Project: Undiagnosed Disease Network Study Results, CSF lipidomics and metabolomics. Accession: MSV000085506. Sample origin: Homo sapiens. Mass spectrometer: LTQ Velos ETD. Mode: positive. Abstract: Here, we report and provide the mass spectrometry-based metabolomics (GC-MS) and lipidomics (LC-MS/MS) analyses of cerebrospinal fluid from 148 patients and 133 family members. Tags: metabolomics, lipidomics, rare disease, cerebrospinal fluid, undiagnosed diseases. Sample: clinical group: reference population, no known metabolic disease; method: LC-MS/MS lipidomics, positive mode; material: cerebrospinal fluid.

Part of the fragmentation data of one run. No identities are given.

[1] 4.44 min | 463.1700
275.0088:9 351.0403:17 407.1033:100 463.1661:32

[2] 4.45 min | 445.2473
195.1675:26 285.3109:11 297.3129:17 313.2925:20 329.2485:15 333.1275:20 354.1157:18 357.3193:11 376.1841:14 385.1673:47 387.2268:26 399.3247:14 401.2543:20 407.3884:12 413.4166:13 427.1223:92 428.2234:100 429.0993:76

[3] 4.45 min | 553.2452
197.8483:5 226.9894:6 279.0835:6 307.0956:6 313.1054:6 363.9031:6 369.1829:16 407.0930:8 439.1279:46 446.9017:6 495.1923:100 539.7469:5

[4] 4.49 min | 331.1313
101.1154:3 175.0269:69 180.9935:7 227.0094:10 231.0415:44 243.1576:2 271.1973:3 275.0566:100 299.1963:1 301.1327:2 313.0596:9 314.1609:1

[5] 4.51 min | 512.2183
320.8796:2 341.2178:2 382.2692:3 448.7965:2 452.2230:2 455.2624:1 456.2003:2 466.2878:2 467.2119:11 468.1428:2 469.8703:4 476.4663:2 477.4003:3 482.3601:2 494.3165:10 495.3029:100 503.9126:3 506.2008:5

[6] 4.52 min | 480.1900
179.0661:1 387.2734:1 408.8411:10 419.2844:1 423.1486:5 424.1285:6 425.1109:3 461.2670:2 462.4727:6 463.1919:87 471.8893:100

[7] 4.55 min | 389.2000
101.0605:1 175.0161:4 176.0192:3 177.0204:2 231.0782:2 232.0823:2 233.0846:3 275.0706:2 276.0709:3 277.0746:4 287.1235:1 331.1271:2 332.1347:33 333.1368:100 389.1996:24

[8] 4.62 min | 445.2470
127.1167:5 183.0044:4 188.1027:12 197.0205:8 237.1107:15 242.1411:7 275.2753:8 368.4110:6 371.3414:5 385.1810:20 387.1943:25 399.2792:26 403.0225:11 413.1829:12 427.4919:28 428.2369:40 429.1910:13 445.2414:100

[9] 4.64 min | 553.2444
367.1468:6 379.2923:6 423.2649:6 425.1619:8 437.1683:5 465.3292:13 474.8841:13 493.3643:16 495.2036:100 507.3293:6 509.1541:6 517.3559:7 534.6433:8 535.3563:29 543.9451:7 544.9048:52 545.5536:11 546.9271:21

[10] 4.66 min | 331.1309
83.0120:12 175.0140:75 181.0706:8 227.0577:7 231.0908:51 243.2507:2 257.1037:1 271.1893:3 273.1235:2 275.0093:100 285.2527:3 289.2498:2 295.1592:2 299.2528:6 301.1783:2 303.3287:1 313.2057:22 314.2309:2

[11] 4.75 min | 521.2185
303.2303:48 421.3282:16 444.3191:47 447.3156:22 461.2634:42 463.2896:45 464.1746:22 465.2330:24 469.3634:24 473.3734:15 477.3123:20 502.7200:44 503.3870:100 504.3865:27 511.7549:15 512.6548:21 515.4759:99 516.1886:15

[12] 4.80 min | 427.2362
185.2297:27 195.1883:9 209.1611:9 237.1541:10 269.2809:23 295.1970:22 297.1660:10 315.3082:54 323.3246:9 334.3603:22 339.0888:20 367.2259:43 369.3338:42 381.3730:15 391.3272:21 395.3100:10 409.3155:100 410.3820:34

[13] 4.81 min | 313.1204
83.0522:57 169.2102:3 175.0640:28 181.1426:3 225.2832:4 227.1161:6 231.1626:3 239.1647:2 253.3154:4 255.1982:3 257.0722:100 267.2413:6 271.2142:2 277.2392:4 281.2386:2 283.2006:4 285.1359:2 295.2019:21

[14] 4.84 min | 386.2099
234.9115:3 248.3097:2 255.2539:3 256.3041:2 298.1769:3 311.1412:4 314.2839:3 323.2499:5 326.3091:8 340.4121:3 341.2284:4 342.0822:2 350.3912:4 351.2152:9 354.3925:7 368.2834:25 369.2025:100 370.2847:4

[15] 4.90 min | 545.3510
415.3228:18 469.3761:15 471.1530:14 478.3992:48 483.1310:15 485.2176:60 487.2846:36 488.1832:72 489.2188:51 491.3478:15 495.5853:18 509.2864:15 510.4065:23 513.2324:14 515.1505:14 527.3060:100 528.3413:57 539.4596:14

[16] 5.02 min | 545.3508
341.1779:11 357.2172:15 397.1666:8 419.0197:12 430.8093:10 450.2015:9 469.2628:9 475.0177:11 478.3154:38 485.1238:26 487.2083:20 488.0455:23 489.0792:100 501.3894:9 509.4223:15 518.7060:8 527.2169:49 528.3046:28

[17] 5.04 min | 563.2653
281.1921:5 307.2958:4 371.1766:5 433.2949:9 463.2433:5 475.1848:4 488.9833:7 503.2266:23 504.4064:9 505.3533:15 506.4075:12 507.1809:100 517.2918:17 527.2017:5 545.1896:44 546.3315:11 553.9511:5 557.0204:6

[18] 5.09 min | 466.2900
104.1072:49 184.0739:100 258.1110:3 283.2277:3 389.2097:1 393.0872:2 448.2836:14 466.2941:46

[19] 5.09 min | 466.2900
104.0876:15 184.0489:29 448.3288:100 449.1789:16

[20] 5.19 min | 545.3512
322.0292:5 344.3290:4 410.1700:2 419.1341:2 445.1876:2 457.0741:2 473.3493:2 478.3668:34 485.2334:3 487.4465:2 489.1668:4 498.7406:3 513.1432:2 515.6136:2 526.8658:3 527.6094:9 536.4857:100 537.4173:2

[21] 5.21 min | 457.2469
98.0965:3 123.0413:2 156.1387:40 157.1425:5 177.0318:3 189.0309:4 193.0824:1 195.1003:1 211.0959:1 213.0086:100 253.1425:2 274.9918:1 317.7526:1 325.1639:4 331.0879:3 401.0324:6 440.0787:1 457.2478:12

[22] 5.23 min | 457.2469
156.1626:71 157.1775:14 212.9770:88 267.0427:16 269.2404:16 325.1849:25 327.1344:23 369.1844:27 383.1700:16 390.4428:27 397.2675:35 398.2060:17 399.2899:25 401.0058:64 413.2435:27 421.3390:31 439.2476:100 440.3063:34

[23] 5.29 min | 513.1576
177.0319:4 189.0318:4 213.0087:100 213.0442:1 213.0576:1 245.0947:6 259.1103:1 331.0872:1 401.0331:13 457.0960:73 513.1586:10

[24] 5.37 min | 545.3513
237.2638:28 273.2576:46 325.3702:17 345.4204:25 385.1919:30 415.1307:22 419.2942:17 434.4802:16 441.3051:33 478.3364:37 483.6857:16 485.3259:25 487.1694:16 489.2046:17 513.2351:19 525.7460:16 527.2394:100 536.9299:25

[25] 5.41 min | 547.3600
317.6721:6 387.0937:5 417.1670:7 459.2705:7 487.1844:59 488.3223:17 489.1887:13 499.2715:14 503.1624:10 511.3361:5 512.2350:6 515.1906:8 517.3499:8 529.2775:100 530.3271:68 537.7195:6 538.6027:9 541.2412:32

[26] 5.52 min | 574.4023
444.3548:10 455.6944:13 481.0210:28 487.4420:16 497.2237:45 513.5311:11 514.3422:20 517.3069:13 520.5856:17 525.0099:11 530.2409:10 538.1814:15 539.2759:35 548.7939:10 555.4926:11 556.3942:69 557.3371:100 565.7646:15

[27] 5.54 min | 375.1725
263.0480:49 319.1108:100 375.1741:61

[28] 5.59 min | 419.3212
95.0856:1 133.0844:5 134.0907:3 136.1063:1 149.0794:2 150.0856:2 161.1045:1 162.1110:23 163.1172:44 190.0839:7 190.1062:2 191.0901:91 191.1122:3 192.0962:100 208.1165:4 209.1228:64 372.3102:4 373.3162:8

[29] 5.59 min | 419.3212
162.1089:3 163.1189:6 190.0832:2 191.0688:14 192.0938:12 208.1758:12 209.0878:100 372.3386:7 373.3293:10 399.4062:1 400.3235:18 401.3158:28

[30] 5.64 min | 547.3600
353.1107:3 459.3428:3 473.3179:5 474.6845:5 475.4087:13 486.3113:3 487.3928:31 488.5178:8 489.4361:6 493.3712:3 501.3854:3 503.4955:6 511.4122:4 529.3832:50 530.3901:40 538.1821:100 539.0436:19 541.2654:3

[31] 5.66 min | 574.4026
102.0678:22 124.0812:13 130.0648:7 133.0864:100 146.0961:7 154.8580:7 172.8545:6 177.1129:32 199.0726:8 216.9460:7 285.2734:7 319.0841:8 380.9641:6 457.8666:7 519.8147:7

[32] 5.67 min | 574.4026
221.1865:7 389.2655:6 395.6544:6 396.3798:7 410.7448:9 411.7770:8 433.8261:11 487.3351:7 497.2621:12 520.6157:59 524.7289:93 539.3409:12 555.3893:8 556.4639:100 557.4520:72 559.3549:10 566.0983:21 570.4591:18

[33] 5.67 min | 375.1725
263.0478:47 319.1105:100 375.1737:59

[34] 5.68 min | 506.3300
102.0674:6 131.0636:4 132.9447:5 133.0861:23 155.1988:4 177.1127:9 183.1616:5 204.2151:5 321.1147:8 375.1758:8 376.1770:54 377.1787:74 379.1854:5 432.2390:22 433.2422:100 488.9500:28 489.3056:49

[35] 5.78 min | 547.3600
475.1418:9 475.9511:1 487.2234:6 489.2625:1 511.4297:1 529.3054:10 530.3761:7 538.2218:100 538.9138:22

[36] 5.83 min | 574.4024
420.4684:12 451.3713:22 452.5072:33 466.9542:9 487.4738:12 497.4488:26 502.9633:13 514.3486:13 515.2093:11 516.3893:10 520.5671:13 524.7557:30 530.3171:11 539.2975:30 548.4403:12 555.5668:15 556.4897:100 557.3915:77

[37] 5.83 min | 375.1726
263.0478:50 319.1105:100 320.1145:3 375.1738:63

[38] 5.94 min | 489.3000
359.2844:2 360.3236:1 375.2615:2 376.2128:7 377.2913:8 431.4524:7 432.3154:45 433.2848:100 471.3420:80 472.3727:88

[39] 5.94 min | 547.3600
233.0979:4 325.2772:4 431.1918:5 459.2476:4 473.2851:6 474.7546:5 485.3029:5 487.2878:100 488.3968:19 489.3567:7 501.4341:5 504.3949:4 508.8378:6 511.2385:5 529.3107:50 530.3911:43 538.1611:48 538.9054:23

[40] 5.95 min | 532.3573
375.1672:1 403.2384:3 431.2632:22 487.3236:94 488.2202:1 515.3600:100 516.0052:2

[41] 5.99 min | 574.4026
273.0550:2 467.1985:3 472.2496:4 472.9449:3 481.1703:100 481.9819:17 497.4273:5 500.2076:3 502.5167:2 507.3227:5 507.9944:4 514.2463:3 521.1857:2 539.3270:4 556.4929:5 557.4227:8 564.7362:5 565.5327:5

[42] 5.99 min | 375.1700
263.0476:26 319.1103:100 375.1734:99

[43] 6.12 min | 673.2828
198.9928:6 239.0474:2 275.0246:1 331.0867:17 349.0979:2 387.1500:19 449.0345:1 505.0954:23 561.1584:100 617.2206:68 673.2838:13

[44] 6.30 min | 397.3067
137.0617:8 193.1758:8 209.1642:14 241.0076:7 267.2701:16 271.2254:15 283.2225:8 290.7896:7 309.2704:24 323.2874:9 325.1333:8 335.3394:9 337.2653:37 351.2669:23 361.3262:23 365.1790:12 379.3342:100 380.1144:12

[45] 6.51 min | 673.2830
198.9929:6 239.0477:1 275.0243:2 331.0871:16 349.0978:2 387.1503:19 449.0332:2 505.0957:23 561.1588:100 617.2211:69 673.2844:14

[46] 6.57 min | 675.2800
198.9928:2 200.9897:5 277.0209:2 331.0865:2 332.0907:3 333.0843:14 387.1500:2 388.1536:4 389.1474:18 505.0951:2 506.0993:4 507.0932:20 561.1594:4 562.1621:17 563.1564:100 618.2247:11 619.2191:71 675.2828:15

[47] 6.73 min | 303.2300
135.0710:3 151.1238:3 179.0947:4 193.1243:3 195.1771:11 205.2355:2 217.1592:2 229.1447:3 233.1042:3 243.1531:8 245.1744:7 247.1866:6 257.2549:12 259.2473:4 261.1955:4 267.1975:11 275.2386:6 285.2157:100

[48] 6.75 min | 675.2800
198.9931:2 200.9898:5 239.0474:2 331.0870:3 332.0904:3 333.0843:15 387.1505:2 388.1534:3 389.1474:18 505.0956:1 506.1002:4 507.0934:21 561.1591:4 562.1621:16 563.1564:100 618.2250:10 619.2194:71 675.2830:14

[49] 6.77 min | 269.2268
123.1469:4 133.1130:4 145.0988:4 147.0990:5 157.1082:6 159.1499:12 161.1478:7 171.1371:6 173.1413:19 175.1621:5 185.1655:27 187.1616:11 199.1645:31 213.1838:52 227.1986:47 241.1572:11 251.2233:10 269.2299:100

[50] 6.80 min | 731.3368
133.0874:6 224.2110:4 255.0092:4 332.3838:4 334.0432:5 351.1474:5 387.1484:8 561.1605:40 617.2206:100 654.3081:4 658.6119:6 673.2823:57 675.1442:6

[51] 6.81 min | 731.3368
521.4295:2 522.5353:2 594.5367:2 601.5531:2 624.4855:3 653.5870:2 654.4579:6 655.5530:3 664.1283:2 669.5333:2 671.4601:3 673.3536:100 674.6071:2 675.2968:4 692.8454:2 712.8473:3 713.6091:16 714.7197:7

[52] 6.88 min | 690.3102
504.5186:7 505.3391:17 506.2932:8 553.4531:15 583.2613:7 599.6126:10 613.3282:79 629.5894:9 630.3650:13 631.3582:15 647.3584:22 651.3056:10 655.5406:8 664.5861:13 671.6498:14 672.5690:100 673.4855:85 682.1124:11

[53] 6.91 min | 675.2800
133.0864:3 198.9927:2 200.9895:5 331.0872:3 332.0904:3 333.0841:14 387.1502:2 388.1536:4 389.1470:17 505.0948:2 506.0996:3 507.0930:22 561.1594:4 562.1617:17 563.1563:100 618.2245:11 619.2191:73 675.2817:14

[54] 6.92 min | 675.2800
563.2350:7 568.9301:11 617.3392:1 618.4557:12 619.3018:100

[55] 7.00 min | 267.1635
95.1145:7 109.1497:7 111.1183:9 123.1442:35 151.1166:7 165.1710:7 169.1261:63 179.1707:14 183.2277:36 197.2031:12 203.2014:9 209.1653:21 211.2224:22 221.1388:14 225.1868:22 231.2944:15 239.2122:8 249.1737:100

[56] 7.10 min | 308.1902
102.1207:5 129.0995:17 151.1909:3 171.1148:20 176.1070:34 194.2165:2 208.1152:2 218.1484:24 248.1281:3 267.1874:100 270.2118:3 271.2658:8 272.2517:20 285.1184:17 288.1265:2 289.2535:12 290.2458:80 291.2458:5

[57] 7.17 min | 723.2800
189.0320:3 245.0949:15 248.9853:1 301.1576:3 311.0014:14 367.0640:100 381.0798:9 423.1270:14 437.1425:65 611.1511:10 667.2145:29 723.2769:27

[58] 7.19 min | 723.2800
245.0808:2 311.0095:2 367.0457:23 423.0874:9 437.1374:20 611.1665:5 667.2020:100 667.8232:2 705.4877:3 706.4813:1

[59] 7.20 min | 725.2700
189.0317:5 245.0947:19 301.1567:3 311.0017:4 312.9981:16 367.0640:17 368.0674:16 369.0610:100 383.0767:9 425.1243:12 437.1424:8 438.1461:12 439.1395:65 612.1541:2 613.1492:10 668.2164:6 669.2119:28 725.2748:24

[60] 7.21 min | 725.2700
245.1003:2 313.0878:2 367.0633:3 368.1090:4 369.0871:20 423.1539:1 424.1804:2 425.1583:8 437.1696:3 438.1726:3 439.1615:18 613.1868:4 665.2651:1 667.5130:5 668.3466:21 669.2676:100 707.5383:2

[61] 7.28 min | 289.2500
109.1014:2 149.1329:3 161.1331:2 163.1486:2 175.1485:2 177.1644:1 187.1488:2 189.1645:2 193.1595:4 201.1647:2 203.1804:2 215.1802:3 217.1959:2 229.1961:2 231.2116:3 245.2273:11 271.2429:43 289.2537:100

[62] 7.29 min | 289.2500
161.1425:1 173.1390:1 187.1681:3 191.1982:1 193.1959:3 201.1825:3 203.2226:2 215.1704:4 217.1979:4 219.2256:1 229.2495:3 231.2226:3 233.1897:1 243.1972:2 245.2606:13 247.2383:1 261.2726:1 271.2503:100

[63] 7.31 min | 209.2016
100.0665:7 111.1347:3 113.0938:4 124.1019:5 135.1500:7 138.1346:4 139.1799:22 149.0215:30 151.1724:13 152.1997:19 153.0805:12 163.0933:5 167.1214:31 173.2170:4 177.0559:3 182.2112:41 191.0776:100 192.1659:16

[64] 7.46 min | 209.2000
97.0856:3 100.1357:12 111.0409:3 121.1132:6 124.0848:8 139.1126:29 147.1870:4 149.0455:36 151.1184:14 152.1733:21 153.1206:16 163.1604:6 165.1307:2 167.1219:44 177.1761:3 181.1819:4 191.0748:100 192.1555:22

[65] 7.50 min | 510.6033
133.0845:6 134.0908:4 136.1064:2 149.0795:1 150.0858:3 162.1112:9 163.1174:49 164.1236:31 190.0840:2 191.0903:41 191.1120:2 192.0964:100 192.1182:2 193.1024:35 209.1233:3 210.1294:69 211.1337:3 510.6054:2

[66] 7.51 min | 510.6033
133.1331:2 134.1489:2 149.1688:1 150.0919:2 162.1449:3 163.1598:13 164.1231:3 191.1385:17 192.1098:37 193.0930:13 209.1605:6 210.1325:100 211.1390:7 462.7054:2 463.6588:27 490.6731:4 491.6737:41 493.3885:6

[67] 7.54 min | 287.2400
161.1743:3 163.1330:7 175.1811:2 177.2174:4 189.1552:3 199.2561:3 201.2214:2 203.1904:5 213.1600:6 215.1895:10 217.1489:5 227.1841:6 229.2820:10 231.1735:15 243.2178:5 245.1931:5 259.2406:48 269.2217:100

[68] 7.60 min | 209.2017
107.1147:3 109.1385:3 113.0653:5 121.1539:6 123.1329:6 124.1381:6 139.1314:20 149.0845:24 151.1238:7 152.1232:16 153.1561:11 163.1990:9 166.2115:7 167.0582:32 181.1472:6 182.1862:37 191.0865:100 192.2136:22

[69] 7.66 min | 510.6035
133.0845:6 134.0908:4 136.1066:2 150.0857:3 162.1112:10 163.1174:49 164.1235:33 190.0841:2 191.0904:40 191.1122:2 192.0963:100 192.1174:2 193.1023:37 209.1232:3 210.1293:77 211.1337:3 255.2328:2 510.6041:2

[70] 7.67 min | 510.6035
133.1107:2 149.0876:2 150.0907:2 162.1496:3 163.1340:12 164.1366:3 191.1012:17 192.0876:35 193.0773:13 209.1813:7 210.1194:100 211.1010:6 389.4656:2 462.5619:3 490.6604:4 491.6740:42 492.5958:56 493.3530:5

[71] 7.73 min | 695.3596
353.1375:3 356.3954:3 511.9758:3 548.8788:3 604.0363:3 621.3200:3 629.8467:3 635.5570:3 637.4626:8 649.2842:5 651.5012:3 652.6412:3 657.6679:5 659.4063:5 677.6826:6 678.6436:3 686.8975:100 688.1227:3

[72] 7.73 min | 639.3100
337.0251:3 338.0285:3 339.0295:2 393.0877:5 394.0912:9 395.0929:7 470.1222:2 471.1244:3 525.1823:3 526.1852:16 527.1876:30 581.2463:2 582.2484:29 583.2507:100 639.3143:16

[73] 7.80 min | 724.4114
288.7925:9 595.4725:10 596.3724:7 637.3361:32 638.3260:33 657.4709:7 659.5935:11 660.6832:9 664.5309:9 675.6605:10 685.9753:10 690.4883:13 693.9305:9 696.7937:14 706.5867:11 707.6171:36 715.8067:12 724.4072:100

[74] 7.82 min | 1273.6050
101.9921:3 158.8269:3 277.1481:3 323.6702:3 337.0246:4 393.0878:10 469.1193:5 525.1794:30 530.2372:3 538.8661:3 581.2449:100 637.3077:27 659.2731:3 674.0214:3 919.2450:3 919.3462:3 952.5621:3 1173.6567:3
